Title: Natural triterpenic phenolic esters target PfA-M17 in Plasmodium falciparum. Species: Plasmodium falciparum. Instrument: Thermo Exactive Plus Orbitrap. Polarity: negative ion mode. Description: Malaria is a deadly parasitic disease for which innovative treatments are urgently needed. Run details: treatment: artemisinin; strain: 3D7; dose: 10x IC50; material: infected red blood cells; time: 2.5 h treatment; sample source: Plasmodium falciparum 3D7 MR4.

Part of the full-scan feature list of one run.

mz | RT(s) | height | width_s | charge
543.364 | 1135 | 2.7e6 | 6 | 1
291.184 | 1135 | 2.6e6 | 12 | -
293.181 | 1135 | 7.5e5 | 12 | -
496.375 | 1135 | 5.3e5 | 11 | -
327.228 | 1136 | 5.0e6 | 6 | 1
267.207 | 1136 | 1.4e6 | 6 | 1
282.171 | 1136 | 3.9e6 | 21 | 1
297.170 | 1136 | 1.6e6 | 5 | 1
410.290 | 1137 | 4.5e6 | 5 | 1
255.207 | 1137 | 3.8e6 | 14 | 1
384.275 | 1137 | 1.6e6 | 9 | 1
565.384 | 1137 | 1.5e6 | 7 | 1
324.181 | 1137 | 8.5e5 | 11 | -
304.212 | 1137 | 6.6e5 | 7 | -
551.406 | 1137 | 6.3e5 | 5 | -
553.458 | 1137 | 6.3e5 | 5 | -
267.171 | 1137 | 6.0e5 | 11 | -
617.196 | 1137 | 5.6e5 | 8 | 2
304.168 | 1137 | 2.9e6 | 9 | -
308.259 | 1137 | 2.9e6 | 5 | 1
495.343 | 1137 | 2.7e6 | 5 | 1
306.165 | 1137 | 8.9e5 | 10 | -
469.364 | 1137 | 6.5e5 | 12 | 1
331.231 | 1137 | 5.2e5 | 10 | -
569.452 | 1137 | 5.0e5 | 6 | -
338.269 | 1138 | 3.5e6 | 5 | 1
581.489 | 1138 | 7.5e5 | 4 | -
553.421 | 1138 | 6.9e5 | 5 | -
526.458 | 1138 | 5.6e5 | 6 | -
607.468 | 1138 | 5.0e5 | 3 | -
264.196 | 1138 | 2.5e6 | 7 | 1
384.238 | 1138 | 2.4e6 | 6 | 1
412.306 | 1138 | 1.2e6 | 4 | 1
279.160 | 1138 | 6.5e5 | 6 | -
335.197 | 1138 | 6.2e5 | 6 | -
386.290 | 1138 | 5.9e5 | 10 | -
368.316 | 1139 | 1.7e6 | 5 | 1
526.385 | 1139 | 1.1e6 | 8 | 1
299.197 | 1139 | 8.8e5 | 7 | -
346.240 | 1139 | 7.2e5 | 8 | -
443.348 | 1139 | 6.7e5 | 4 | -
511.374 | 1140 | 4.5e6 | 7 | 1
313.165 | 1140 | 2.4e6 | 5 | 1
334.249 | 1140 | 1.8e6 | 5 | 1
389.244 | 1140 | 1.0e6 | 6 | 1
344.207 | 1140 | 8.8e5 | 62 | -
527.405 | 1140 | 7.8e5 | 8 | -
299.233 | 1140 | 2.6e6 | 7 | 1
380.207 | 1140 | 9.9e5 | 5 | -
541.385 | 1140 | 9.5e5 | 13 | 1
569.379 | 1140 | 8.4e5 | 7 | 1
598.442 | 1140 | 5.8e5 | 8 | -
577.432 | 1140 | 5.3e5 | 4 | -
328.285 | 1141 | 4.5e6 | 5 | 1
335.210 | 1141 | 3.2e6 | 7 | 1
542.416 | 1141 | 2.7e6 | 5 | 1
467.108 | 1141 | 2.5e6 | 8 | 2
469.327 | 1141 | 2.2e6 | 6 | 1
498.390 | 1141 | 2.0e6 | 7 | 1
415.280 | 1141 | 1.4e6 | 8 | 1
304.193 | 1141 | 1.2e6 | 7 | -
489.354 | 1141 | 8.6e5 | 7 | 1
582.410 | 1141 | 7.6e5 | 22 | 1
329.244 | 1141 | 3.4e6 | 6 | 1
294.170 | 1141 | 2.9e6 | 7 | 1
281.223 | 1141 | 2.5e6 | 6 | -
610.442 | 1141 | 2.2e6 | 4 | 1
539.369 | 1141 | 2.2e6 | 9 | 1
537.353 | 1141 | 1.7e6 | 6 | 1
278.152 | 1141 | 1.4e6 | 5 | -
525.390 | 1141 | 1.4e6 | 8 | 1
348.200 | 1141 | 1.2e6 | 7 | -
593.416 | 1141 | 1.1e6 | 6 | -
416.226 | 1141 | 1.1e6 | 6 | -
459.343 | 1141 | 9.7e5 | 4 | -
308.186 | 1141 | 7.6e5 | 35 | -
499.374 | 1141 | 7.0e5 | 8 | -
305.200 | 1141 | 6.0e5 | 4 | -
594.447 | 1141 | 5.7e5 | 4 | -
347.203 | 1141 | 5.7e5 | 7 | -
526.421 | 1141 | 5.5e5 | 6 | -
280.149 | 1141 | 5.0e5 | 4 | -
524.406 | 1141 | 4.9e5 | 6 | -
935.223 | 1142 | 4.0e6 | 7 | 1
346.178 | 1142 | 2.3e6 | 4 | 1
319.215 | 1142 | 1.8e6 | 4 | -
250.217 | 1142 | 1.0e6 | 4 | -
415.230 | 1142 | 5.5e5 | 5 | -
317.199 | 1142 | 4.9e5 | 4 | -
372.219 | 1142 | 4.8e6 | 6 | 1
357.275 | 1142 | 2.3e6 | 6 | 1
566.416 | 1142 | 2.1e6 | 6 | 1
371.222 | 1142 | 1.2e6 | 4 | -
557.379 | 1142 | 9.6e5 | 7 | 1
611.426 | 1142 | 5.8e5 | 7 | -
381.275 | 1143 | 2.3e6 | 7 | 1
623.499 | 1143 | 1.1e6 | 4 | 1
315.180 | 1143 | 9.8e5 | 5 | -
555.364 | 1143 | 8.8e5 | 8 | 1
591.400 | 1143 | 8.7e5 | 11 | 1
543.401 | 1143 | 6.7e5 | 8 | -
529.385 | 1143 | 5.9e5 | 15 | -
395.327 | 1143 | 5.4e5 | 6 | -
634.442 | 1143 | 5.0e5 | 6 | -
555.473 | 1144 | 9.5e5 | 5 | 1
623.390 | 1144 | 9.3e5 | 7 | 1
310.193 | 1144 | 8.1e5 | 5 | -
595.432 | 1144 | 6.9e5 | 10 | -
310.209 | 1144 | 6.4e5 | 7 | -
320.199 | 1144 | 5.8e5 | 9 | -
374.307 | 1144 | 3.6e6 | 5 | 1
285.218 | 1144 | 1.6e6 | 26 | 1
346.259 | 1144 | 1.5e6 | 6 | 1
294.207 | 1144 | 1.1e6 | 10 | 1
373.311 | 1144 | 8.3e5 | 5 | -
581.489 | 1144 | 5.6e5 | 4 | -
513.390 | 1144 | 5.0e5 | 26 | -
332.243 | 1145 | 1.7e6 | 6 | 1
581.379 | 1145 | 1.3e6 | 6 | 1
471.343 | 1145 | 2.2e6 | 7 | 1
341.196 | 1145 | 1.8e6 | 5 | 1
273.170 | 1145 | 9.8e5 | 6 | -
568.395 | 1145 | 6.1e5 | 15 | -
541.457 | 1146 | 1.3e6 | 4 | 1
605.416 | 1146 | 8.3e5 | 5 | -
424.342 | 1146 | 6.6e5 | 6 | -
385.234 | 1146 | 5.2e5 | 31 | -
303.192 | 1146 | 4.9e5 | 8 | -
344.243 | 1146 | 5.0e6 | 8 | 1
537.390 | 1146 | 1.4e6 | 7 | 1
541.348 | 1146 | 1.1e6 | 5 | 1
607.504 | 1146 | 6.2e5 | 4 | -
289.184 | 1147 | 1.9e6 | 6 | -
314.233 | 1147 | 1.6e6 | 16 | 1
436.306 | 1147 | 1.3e6 | 4 | 1
264.137 | 1147 | 1.1e6 | 6 | -
608.390 | 1147 | 1.0e6 | 9 | 1
457.327 | 1147 | 7.6e5 | 7 | -
522.354 | 1147 | 7.0e5 | 10 | -
418.205 | 1147 | 6.5e5 | 19 | -
383.254 | 1147 | 5.1e6 | 10 | 1
339.228 | 1147 | 2.8e6 | 6 | 1
385.306 | 1147 | 2.8e6 | 6 | 1
399.249 | 1147 | 1.7e6 | 6 | 1
382.259 | 1147 | 1.2e6 | 5 | -
521.358 | 1147 | 1.0e6 | 6 | -
275.186 | 1147 | 1.0e6 | 7 | -
269.175 | 1147 | 9.2e5 | 6 | -
358.259 | 1147 | 8.7e5 | 6 | -
409.343 | 1147 | 5.8e5 | 7 | -
493.364 | 1147 | 5.0e5 | 8 | -
266.212 | 1148 | 5.0e6 | 5 | 1
412.270 | 1148 | 3.2e6 | 6 | 1
358.223 | 1148 | 2.7e6 | 21 | -
330.183 | 1148 | 1.9e6 | 4 | 1
334.178 | 1148 | 1.0e6 | 4 | -
302.189 | 1148 | 8.0e5 | 4 | -
408.311 | 1148 | 7.3e5 | 5 | -
627.421 | 1148 | 5.9e5 | 8 | -
359.210 | 1148 | 5.8e5 | 8 | -
262.181 | 1148 | 5.7e5 | 16 | -
375.205 | 1148 | 5.2e5 | 4 | -
374.244 | 1149 | 1.6e6 | 4 | -
352.189 | 1149 | 5.0e6 | 5 | 1
434.265 | 1149 | 4.8e6 | 5 | 1
629.400 | 1149 | 1.8e6 | 6 | 1
458.312 | 1149 | 1.2e6 | 7 | 1
509.395 | 1149 | 6.6e5 | 6 | -
351.205 | 1149 | 5.8e5 | 10 | -
324.194 | 1149 | 5.6e5 | 4 | -
394.222 | 1149 | 5.4e5 | 9 | -
281.175 | 1150 | 5.1e6 | 6 | 1
335.210 | 1150 | 3.7e6 | 9 | -
288.217 | 1150 | 3.2e6 | 5 | 1
375.249 | 1150 | 3.1e6 | 7 | 1
559.395 | 1150 | 2.6e6 | 4 | 1
407.254 | 1150 | 1.8e6 | 6 | 1
543.364 | 1150 | 1.7e6 | 9 | 1
523.374 | 1150 | 1.3e6 | 15 | 1
513.353 | 1150 | 8.8e5 | 5 | 1
265.144 | 1150 | 8.6e5 | 5 | -
551.405 | 1150 | 6.8e5 | 5 | -
296.150 | 1150 | 6.6e5 | 6 | -
601.406 | 1150 | 3.2e6 | 4 | 1
380.243 | 1150 | 2.5e6 | 6 | 1
584.427 | 1150 | 2.4e6 | 4 | 1
571.395 | 1150 | 2.0e6 | 4 | 1
542.416 | 1150 | 1.9e6 | 4 | 1
554.416 | 1150 | 1.6e6 | 4 | 1
337.207 | 1150 | 1.1e6 | 9 | -
387.286 | 1150 | 7.6e5 | 11 | -
535.374 | 1150 | 7.1e5 | 6 | -
303.228 | 1150 | 6.8e5 | 4 | -
386.290 | 1150 | 6.7e5 | 6 | -
404.264 | 1150 | 5.6e5 | 6 | -
306.207 | 1150 | 5.4e5 | 15 | -
370.223 | 1151 | 1.7e6 | 12 | 1
352.249 | 1151 | 1.4e6 | 8 | 1
345.238 | 1151 | 1.3e6 | 20 | -
526.385 | 1151 | 1.3e6 | 6 | 1
